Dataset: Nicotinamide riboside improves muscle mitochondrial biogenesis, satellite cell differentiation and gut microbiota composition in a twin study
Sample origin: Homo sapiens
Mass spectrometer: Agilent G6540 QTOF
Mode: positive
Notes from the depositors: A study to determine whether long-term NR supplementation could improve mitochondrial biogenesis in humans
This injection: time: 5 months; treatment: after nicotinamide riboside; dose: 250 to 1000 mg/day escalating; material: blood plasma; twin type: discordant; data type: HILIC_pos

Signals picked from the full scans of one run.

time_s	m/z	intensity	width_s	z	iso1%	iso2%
198	543.733	5.7e2	7	-	-	-
198	1052.492	5.5e2	6	-	-	-
198	265.131	4.7e2	8	-	-	-
198	1220.420	4.5e2	5	-	-	-
198	1300.381	2.3e3	6	-	-	-
198	1132.459	2.2e3	7	1	32	-
198	415.282	2.1e3	9	-	-	-
198	1130.460	1.9e3	7	1	61	-
198	966.535	1.2e3	6	-	-	-
198	1302.379	1.1e3	6	-	-	-
198	1090.479	1.0e3	5	1	59	-
198	714.651	8.4e2	7	-	-	-
198	357.240	8.4e2	9	-	-	-
198	798.610	8.1e2	7	-	-	-
198	1385.347	7.8e2	6	-	-	-
198	1258.401	7.3e2	6	1	102	-
198	1006.518	6.8e2	6	-	-	-
198	1425.326	6.1e2	5	-	-	-
198	603.525	4.8e2	9	-	-	-
198	1004.513	4.8e2	6	-	-	-
198	490.321	4.6e2	10	-	-	-
198	1388.339	4.6e2	5	-	-	-
198	1556.258	4.0e2	5	-	-	-
199	503.335	1.9e3	8	1	40	-
199	1214.420	1.7e3	6	1	62	-
199	1298.381	1.6e3	7	1	67	-
199	1552.265	1.2e3	6	1	59	-
199	879.577	9.3e2	6	-	-	-
199	1550.266	8.2e2	6	-	-	-
199	207.890	8.1e2	5	-	-	-
199	1467.306	7.8e2	4	-	-	-
199	1342.362	7.6e2	6	1	105	-
199	621.395	5.9e2	5	-	-	-
199	592.387	5.7e2	3	-	-	-
199	1174.941	5.5e2	3	-	-	-
199	922.555	5.5e2	6	1	64	-
199	233.079	4.6e2	9	-	-	-
199	1258.902	4.5e2	4	2	167	-
199	1135.464	4.0e2	5	-	-	-
200	1386.341	1.1e3	6	-	-	-
